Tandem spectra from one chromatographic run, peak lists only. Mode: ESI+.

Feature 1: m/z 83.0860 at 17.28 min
strong (>30%): 55.055
medium (5-30%): 53.003
weak (<5%): 60.958 83.086 53.039 71.030 69.009 74.894

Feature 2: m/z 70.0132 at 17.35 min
strong (>30%): 56.966 67.511 58.505
weak (<5%): 57.936 64.505 56.309 52.864

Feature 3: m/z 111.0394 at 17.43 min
strong (>30%): 88.005 97.010
medium (5-30%): 69.071 55.055 78.999
weak (<5%): 87.005 79.018 83.050 93.070 57.936 56.966 91.055 83.086 70.924 106.016

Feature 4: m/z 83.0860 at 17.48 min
strong (>30%): 55.055
medium (5-30%): 83.086 60.958
weak (<5%): 53.003 53.039 72.938

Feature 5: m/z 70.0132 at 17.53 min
strong (>30%): 56.966 67.511 58.505
weak (<5%): 67.223 51.645 57.710 53.879 64.319 59.705 61.799 56.137 54.227

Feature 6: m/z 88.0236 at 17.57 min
strong (>30%): 70.066
medium (5-30%): 86.007 61.966

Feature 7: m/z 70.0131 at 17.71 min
strong (>30%): 56.966 67.511 58.505
medium (5-30%): 57.936
weak (<5%): 56.720

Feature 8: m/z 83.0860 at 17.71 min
strong (>30%): 55.055
medium (5-30%): 83.086
weak (<5%): 53.039 60.958 53.003 63.043

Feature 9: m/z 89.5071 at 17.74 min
strong (>30%): 87.005 72.938
medium (5-30%): 74.998 77.999 72.082
weak (<5%): 71.930 55.935 50.956

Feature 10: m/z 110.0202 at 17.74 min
strong (>30%): 87.005 77.999
medium (5-30%): 96.010
weak (<5%): 72.938 90.948 74.998 68.058

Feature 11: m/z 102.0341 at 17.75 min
strong (>30%): 56.966
medium (5-30%): 79.018 70.013 88.024
weak (<5%): 84.089 74.061 56.058 60.958 61.008 59.007 68.012 55.055 61.040

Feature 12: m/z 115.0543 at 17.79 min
strong (>30%): 55.055 115.054 59.050 71.030
medium (5-30%): 72.938 73.938 74.938 69.071 72.028 73.066 62.025 90.948 57.071 74.047 91.948
weak (<5%): 80.035 97.102 92.057 93.037 75.027 101.015 74.097

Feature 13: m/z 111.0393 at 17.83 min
strong (>30%): 88.005 97.010
medium (5-30%): 69.071 55.055 78.999 87.005
weak (<5%): 93.071 83.050 79.018 56.966 57.936 55.019 106.015 69.034 91.055 70.942 77.999 95.920 92.907 100.014

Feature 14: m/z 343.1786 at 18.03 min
strong (>30%): 84.960 241.147 259.159
medium (5-30%): 343.181 158.997 269.144 177.008 273.175 287.154 92.038 255.164 241.169 184.075 147.972 325.795 147.079
weak (<5%): 85.878

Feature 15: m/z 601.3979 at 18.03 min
strong (>30%): 343.179
medium (5-30%): 241.147 259.158 84.960 273.173 361.191 269.142 158.997 177.007 255.164 287.153
weak (<5%): 95.086 97.102 69.071 81.071 83.086 67.055 57.071 184.074 56.966 109.102 55.055 102.971 388.075 515.196 277.170 353.129 135.118

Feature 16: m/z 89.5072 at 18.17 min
strong (>30%): 87.005 72.938 77.999
medium (5-30%): 74.998 55.935 65.993 84.003 80.871 71.941
weak (<5%): 71.930

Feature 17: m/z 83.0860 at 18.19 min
strong (>30%): 55.055
weak (<5%): 83.086 53.003 60.958 53.039 72.938 50.005

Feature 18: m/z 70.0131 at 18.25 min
strong (>30%): 56.966 67.511 58.505
weak (<5%): 53.551

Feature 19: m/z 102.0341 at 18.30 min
strong (>30%): 56.966
medium (5-30%): 79.018 70.013 88.024
weak (<5%): 84.089 74.061 56.058 60.958 61.040 61.008 68.012 55.055

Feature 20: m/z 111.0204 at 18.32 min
strong (>30%): 88.005 97.010
medium (5-30%): 69.070 78.999 87.005 55.055
weak (<5%): 93.070 106.015 57.935 98.962 83.050 55.019 79.018 70.013 56.965 91.055

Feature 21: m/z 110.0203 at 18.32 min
strong (>30%): 87.005
medium (5-30%): 77.999 96.010
weak (<5%): 90.948 72.938 74.998 55.935 68.058

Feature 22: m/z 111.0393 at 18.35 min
strong (>30%): 88.005 97.010
medium (5-30%): 69.071 78.999 87.005 55.055
weak (<5%): 57.935 93.070 79.018 77.999 98.961 83.050 56.966

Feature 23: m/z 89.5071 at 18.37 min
strong (>30%): 87.005 72.938
medium (5-30%): 77.999 74.998 71.930 65.993 55.935
weak (<5%): 84.004 76.909 76.010 71.906

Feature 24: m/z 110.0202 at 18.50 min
strong (>30%): 87.005
medium (5-30%): 77.999 96.010 90.948
weak (<5%): 72.938 74.998 68.994

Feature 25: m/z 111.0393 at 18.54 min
strong (>30%): 88.005 97.010
medium (5-30%): 78.999 69.071 55.055
weak (<5%): 87.005 93.070 106.015 83.050 98.962 91.054 56.965 83.086 96.010 70.013 57.936 98.008

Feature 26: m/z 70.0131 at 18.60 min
strong (>30%): 56.966 67.511 58.505
medium (5-30%): 57.936
weak (<5%): 60.571

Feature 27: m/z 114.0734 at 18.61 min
strong (>30%): 72.938 90.948
medium (5-30%): 91.058 73.047 71.030
weak (<5%): 62.025 108.959 79.055 69.071 96.081 91.001

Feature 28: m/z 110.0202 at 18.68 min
strong (>30%): 87.004 77.999
medium (5-30%): 96.010
weak (<5%): 90.948 72.938 74.998 68.058

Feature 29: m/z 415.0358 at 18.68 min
strong (>30%): 344.976 91.058 73.047
medium (5-30%): 415.036 326.965
weak (<5%): 184.074 399.005 92.031 75.027 62.990 93.037 149.045 162.015 102.103 79.022 68.067 58.081 75.937 92.904 61.011

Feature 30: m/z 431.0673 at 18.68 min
strong (>30%): 91.058 344.976 73.047
medium (5-30%): 326.964 413.306 86.097
weak (<5%): 184.073 107.086 63.970 79.041 55.052

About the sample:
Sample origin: Caenorhabditis elegans
Acquired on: Q Exactive HF
Preparation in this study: Methanol extraction of lyophilized worm pellets or spent medium; Vanquish UHPLC, Hypersil GOLD C18, water-acetonitrile with 0.1% formic acid; Q Exactive HF, positive mode, MS2 acquisition.
Genotype: wild type (N2)
Method: MS2 acquisition: top5
Material: spent medium (exo-metabolome)
Study: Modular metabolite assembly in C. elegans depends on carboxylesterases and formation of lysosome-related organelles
